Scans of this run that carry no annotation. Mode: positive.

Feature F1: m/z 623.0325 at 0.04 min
125.993 15
245.940 16
270.003 9
285.946 11
287.947 18
311.358 12
331.957 11
351.960 14
352.952 11
391.985 13
393.971 19
394.974 19
413.982 11
415.967 10
455.986 27
457.982 13
475.993 22
477.006 8
477.988 10
478.997 13
494.007 9
496.002 8
540.005 65
541.005 25
558.015 20
623.032 100

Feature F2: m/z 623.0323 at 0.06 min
103.006 13
125.987 20
184.963 14
191.949 13
204.975 11
206.975 13
253.852 14
269.001 13
270.000 14
309.953 9
311.950 11
331.945 11
333.957 14
351.961 15
371.961 25
392.979 13
393.972 24
413.975 9
415.971 17
425.103 13
455.981 31
457.990 9
475.991 17
477.982 28
478.999 11
505.196 14
523.903 14
540.004 88
541.014 10
558.012 18
623.031 100

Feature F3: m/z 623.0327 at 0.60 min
221.946 18
245.936 17
247.931 15
248.981 16
267.937 15
268.923 20
274.926 16
291.948 13
292.926 19
329.009 18
329.954 10
331.956 15
332.936 15
351.960 33
352.956 19
354.939 13
393.976 20
394.956 17
395.961 18
412.021 10
413.975 16
455.985 24
457.984 12
460.914 16
475.993 36
477.983 51
478.986 19
540.006 78
541.006 33
542.012 14
558.019 45
623.031 100

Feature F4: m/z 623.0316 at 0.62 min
125.991 10
247.931 10
269.970 12
289.947 19
290.006 11
290.924 12
295.251 14
329.958 8
331.950 18
334.953 14
349.962 10
351.953 26
393.973 26
394.974 12
404.450 13
413.977 23
415.965 18
416.964 8
455.984 47
475.988 27
477.991 27
540.008 73
558.019 25
559.014 10
623.031 100

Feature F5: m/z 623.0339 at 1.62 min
125.993 13
167.986 11
206.103 11
229.918 10
247.930 13
248.980 13
271.936 11
289.942 21
292.920 18
310.934 16
316.943 19
331.953 20
351.963 28
352.013 12
353.953 10
373.965 19
376.970 15
384.712 10
387.067 11
391.978 11
394.751 11
411.993 19
415.980 21
455.983 16
457.984 11
473.331 12
475.996 21
477.996 15
478.960 11
520.002 13
540.003 90
558.014 34
559.011 11
559.147 11
621.378 10
623.030 100

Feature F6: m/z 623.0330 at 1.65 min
126.016 16
126.990 13
128.938 14
168.004 13
185.949 14
208.192 14
228.979 14
232.978 13
248.982 15
268.985 13
296.872 14
306.947 13
312.025 14
330.938 14
331.947 15
333.942 12
351.958 15
354.939 23
393.973 70
396.952 12
413.830 23
413.981 14
414.955 13
415.972 20
416.951 24
455.992 24
457.986 15
473.352 17
475.991 22
477.984 47
478.990 21
482.212 13
540.007 78
541.003 26
558.016 40
623.031 100

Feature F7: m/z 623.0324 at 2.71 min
125.992 24
127.991 11
146.887 13
206.972 11
229.984 12
240.089 12
243.945 12
245.933 12
258.094 13
293.992 13
333.954 12
340.267 13
344.892 14
351.962 15
354.942 15
373.304 12
373.952 12
393.971 18
395.966 15
404.050 12
413.976 13
414.968 22
415.977 14
450.847 11
455.981 20
468.801 11
475.998 20
477.989 29
492.727 13
540.007 69
541.006 13
547.295 11
558.014 52
559.013 12
576.440 11
623.028 100

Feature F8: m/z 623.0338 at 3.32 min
125.989 15
176.044 21
204.975 22
247.933 24
254.920 14
287.947 14
290.946 15
291.941 30
301.074 20
310.011 13
316.953 13
331.963 32
351.074 15
351.954 20
352.946 18
353.024 13
373.980 22
383.396 14
384.989 15
393.972 25
413.973 39
414.985 16
440.090 14
455.991 24
456.997 20
457.979 14
475.990 16
477.990 21
540.004 97
540.998 22
558.014 27
559.023 27
600.545 14
602.029 14
618.161 14
623.032 100

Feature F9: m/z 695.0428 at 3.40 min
108.043 5
156.012 23
157.007 4
271.033 100
272.034 8
273.027 5
274.024 5
294.018 5
330.974 4
376.225 4
376.391 4
379.966 4
400.975 5
401.023 5
423.163 4
427.250 4
555.173 4
560.130 5
574.671 4
579.002 13
579.050 6
580.004 8
580.111 4
581.008 7
581.994 4
582.095 5
582.996 6
594.922 5
597.018 14
598.025 9
599.010 10
600.999 6
601.052 5
614.987 6
618.997 4
620.035 4

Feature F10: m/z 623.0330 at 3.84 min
115.041 15
144.000 12
151.004 12
262.227 12
263.923 11
269.965 12
275.931 12
291.947 12
312.928 12
331.952 12
340.946 11
351.949 11
352.960 11
353.951 22
354.029 11
370.957 11
371.968 11
373.968 14
385.047 13
393.971 23
394.952 11
395.966 16
413.981 21
414.964 20
415.967 16
475.999 15
477.986 18
519.983 12
540.003 100
541.002 19
558.022 18
560.014 13
561.824 16
600.389 11
603.041 13
623.028 87

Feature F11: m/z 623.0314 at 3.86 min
120.006 13
125.989 22
146.974 14
244.931 21
250.990 14
264.728 14
267.978 17
307.180 13
310.019 13
310.938 20
331.953 30
349.965 19
353.950 19
370.965 16
386.727 17
393.971 27
414.011 14
415.977 34
444.962 16
455.986 26
457.984 18
475.214 14
475.991 32
477.983 55
496.046 14
540.001 99
541.010 24
542.024 13
549.543 17
554.863 13
558.019 47
558.106 16
619.110 15
621.065 14
621.456 20
623.032 100

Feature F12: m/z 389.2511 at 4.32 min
135.002 11
149.019 10
153.090 9
212.968 12
214.867 6
215.120 7
227.010 8
242.931 6
243.024 15
245.033 13
246.907 13
249.058 12
253.941 7
265.994 13
272.889 9
276.129 12
333.051 8
360.258 6
375.031 10
389.248 100

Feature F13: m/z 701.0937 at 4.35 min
58.002 3
133.117 4
157.015 3
165.803 4
186.233 3
204.042 5
207.790 3
269.752 3
311.081 4
333.062 41
334.063 16
335.056 7
335.969 4
350.009 3
353.745 4
353.865 4
354.194 3
355.044 100
355.119 3
356.046 33
357.043 8
358.043 3
367.041 3
373.039 3
385.048 3
386.058 3
386.125 4
391.028 3
425.002 3
455.141 3
467.003 3
553.156 4
645.137 3
657.908 4
661.082 3
687.114 3

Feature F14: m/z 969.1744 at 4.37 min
165.100 7
186.899 9
239.098 8
311.084 14
312.056 8
332.853 10
333.065 26
333.209 10
334.026 11
334.062 7
345.125 10
349.035 8
355.045 40
357.193 7
387.086 7
407.185 7
517.050 9
564.122 7
582.037 9
643.931 10
658.056 7
658.347 8
659.102 100
659.229 8
660.103 34
661.017 7
661.103 32
662.099 15
662.965 7
663.073 8
663.467 9
676.696 7
681.106 8
682.102 7
688.089 8
769.007 6

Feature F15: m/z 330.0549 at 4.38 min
108.044 64
156.018 35
156.074 59
172.081 53
175.009 58
187.024 31
214.998 49
231.975 28
240.003 100
260.989 61
270.033 29
288.122 68
311.085 39
313.072 40
323.016 38

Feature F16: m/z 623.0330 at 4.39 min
60.960 5
92.050 5
103.008 5
156.014 17
156.079 6
157.083 5
158.026 4
203.991 4
220.132 5
245.102 6
245.934 8
246.973 6
248.979 6
265.949 5
287.948 5
291.948 4
299.220 5
301.021 4
311.082 100
311.193 4
312.083 28
313.081 6
314.065 4
393.970 5
394.972 7
415.970 7
455.988 12
475.995 13
477.990 19
478.050 7
482.954 5
490.348 4
540.007 18
556.415 4
558.014 10
623.036 21

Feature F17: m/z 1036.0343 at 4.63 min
115.033 15
194.078 15
229.051 15
236.881 15
271.105 16
294.917 10
418.986 7
451.852 13
470.718 12
482.714 12
610.873 14
616.802 12
625.571 9
626.686 8
671.025 9
720.771 12
751.762 6
758.782 8
764.499 9
786.057 10
792.770 7
820.939 6
840.891 9
854.393 11
864.685 7
864.796 6
866.755 12
868.916 8
876.833 14
881.731 10
943.857 7
943.990 100
944.065 6
944.975 6
945.038 9
945.965 9

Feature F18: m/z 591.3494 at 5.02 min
82.097 2
94.886 2
105.070 2
117.071 7
118.078 2
129.072 2
131.002 2
155.085 3
167.021 2
168.982 3
176.036 2
179.084 3
181.875 3
189.068 2
190.073 2
191.085 4
202.962 2
203.906 2
205.102 4
233.131 20
234.136 5
244.887 2
277.999 2
278.192 100
279.194 25
280.196 4
281.160 2
321.136 2
448.975 2

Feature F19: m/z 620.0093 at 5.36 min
131.004 43
140.999 25
204.955 24
232.757 26
249.045 29
256.817 30
266.929 35
291.940 26
292.919 26
329.962 25
333.950 51
336.107 23
347.970 23
351.946 31
351.972 22
353.958 27
354.808 32
385.738 25
393.967 60
395.837 27
411.989 25
413.982 46
415.972 23
428.895 23
455.983 72
460.757 24
468.895 23
476.026 26
477.179 31
477.990 23
522.580 23
540.008 100
541.000 24
558.020 100
589.036 24
590.301 36

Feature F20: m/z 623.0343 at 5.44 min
207.006 14
212.986 11
231.032 10
241.079 11
245.943 14
247.933 10
250.185 12
285.953 11
288.946 10
289.938 10
295.002 11
309.949 10
311.966 10
325.263 15
329.962 16
331.954 18
342.960 11
349.972 11
353.951 10
369.966 10
393.967 20
411.997 13
413.983 12
415.972 14
446.431 10
447.376 12
455.988 17
457.983 10
475.995 26
477.989 22
478.984 12
540.007 100
541.011 16
558.015 28
559.028 10
623.028 57

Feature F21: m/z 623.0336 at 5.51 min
84.083 4
125.991 5
131.004 5
166.795 5
186.947 6
270.098 5
289.936 5
291.933 4
306.749 4
322.103 100
323.109 27
324.112 7
329.132 4
331.960 5
336.957 6
348.022 5
348.415 5
365.962 4
371.953 5
413.984 4
414.967 6
431.992 5
444.060 6
449.982 4
471.015 4
475.991 10
476.107 6
477.990 9
496.001 7
540.005 15
540.701 5
541.011 6
558.008 14
558.042 8
558.118 4
623.035 26

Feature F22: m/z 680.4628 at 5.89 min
97.022 29
237.089 38
256.873 28
263.984 26
266.983 14
319.225 32
334.091 25
336.134 21
336.161 16
350.790 27
364.913 33
365.221 18
398.888 13
400.883 18
433.075 16
437.953 13
449.067 33
470.734 21
470.967 15
497.309 23
530.740 32
530.937 24
532.578 15
538.047 28
551.338 16
587.131 31
612.145 18
615.676 24
622.041 23
638.057 30
639.047 19
645.046 19
657.133 28
670.335 20
671.200 15
680.463 100

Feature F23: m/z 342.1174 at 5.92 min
90.075 9
128.063 8
145.114 7
160.107 7
184.116 8
190.092 8
202.105 9
211.101 7
212.108 11
213.105 7
229.051 9
240.068 11
241.076 10
248.913 8
268.096 100
268.145 8
269.014 8
269.100 14
272.055 7
276.091 6
286.109 15
287.116 11
288.129 11
313.069 9
316.078 7
317.222 8
319.104 9
328.094 14
328.130 9
329.046 7
329.075 8
330.110 7
333.133 10
338.126 8
340.150 7
342.115 18

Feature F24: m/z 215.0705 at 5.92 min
46.009 20
82.009 28
82.931 19
133.926 12
158.093 26
168.081 15
170.061 10
177.042 19
182.077 26
182.812 18
184.112 67
184.142 14
187.990 22
198.100 24
201.060 30
205.895 13
211.096 16
212.110 100
213.111 14

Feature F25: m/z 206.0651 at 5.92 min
78.982 12
85.000 19
103.008 22
112.915 27
156.080 19
171.144 22
184.114 100
184.141 27
185.115 17
193.058 20
204.139 15

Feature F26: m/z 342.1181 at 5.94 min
144.079 5
174.092 5
178.136 5
212.109 10
212.133 5
214.998 6
228.107 6
241.277 6
257.999 5
260.046 5
266.315 5
267.722 5
268.057 5
268.097 100
269.099 21
270.103 5
276.089 7
278.002 5
286.109 7
288.112 5
289.267 5
292.083 5
306.150 6
314.051 6
314.090 11
315.098 6
317.077 6
319.093 6
328.055 5
328.100 5
332.053 5
333.111 12
334.091 5
340.126 8

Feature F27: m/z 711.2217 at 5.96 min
177.898 6
211.035 4
227.909 4
268.094 5
268.131 4
278.184 4
290.878 5
302.786 4
323.112 4
334.978 4
336.120 62
336.165 4
337.121 28
337.179 5
338.127 10
340.751 4
359.206 4
364.105 5
367.226 4
369.400 5
371.057 5
377.151 4
388.062 6
398.090 91
399.092 23
401.764 4
406.086 4
416.004 5
416.101 100
417.104 33
418.108 6
419.112 4
428.158 5
439.114 6
454.997 5
711.222 9

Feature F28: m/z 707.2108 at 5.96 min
86.094 4
96.091 4
117.963 4
184.072 6
184.096 3
265.165 3
290.888 3
326.735 4
336.122 100
336.178 7
337.126 23
338.126 5
362.056 4
389.079 4
390.089 5
394.071 3
395.331 3
397.948 4
398.093 40
398.178 3
398.225 5
399.087 4
404.026 3
408.071 5
409.077 6
415.089 4
416.037 4
416.102 29
416.155 5
427.101 3
563.510 4
584.947 3
649.223 3
651.245 5
678.114 3
703.199 3

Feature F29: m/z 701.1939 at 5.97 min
129.860 13
184.075 33
229.045 9
268.094 49
269.112 10
314.145 11
315.182 13
336.120 27
336.158 16
337.134 10
338.125 17
339.276 11
359.926 11
385.102 9
387.215 11
388.064 23
390.074 12
391.094 10
396.059 10
399.055 10
406.073 100
406.124 9
406.383 15
407.077 23
408.068 20
409.077 11
409.205 10
414.935 10
424.096 11
426.090 11
429.083 16
447.746 9
536.121 13
542.010 9
563.545 9
573.051 13

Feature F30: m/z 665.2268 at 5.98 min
203.126 15
229.069 15
253.285 13
268.106 9
271.158 15
333.986 11
334.102 14
336.117 65
337.063 12
337.131 19
352.093 100
353.101 34
354.086 17
354.119 10
373.281 8
381.056 11
390.096 11
398.091 12
417.100 12
425.973 8
436.968 11
450.050 11
454.027 11
468.056 10
487.078 8
501.013 10
503.968 10
505.978 9
523.471 8
535.979 8
552.063 10
565.005 12
580.064 9
598.307 9
634.353 10
654.029 14

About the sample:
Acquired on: maXis
Preparation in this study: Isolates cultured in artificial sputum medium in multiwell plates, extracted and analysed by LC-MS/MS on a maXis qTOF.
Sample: run type: pooled QC
Dataset: CF Strains ASM Media
Accession: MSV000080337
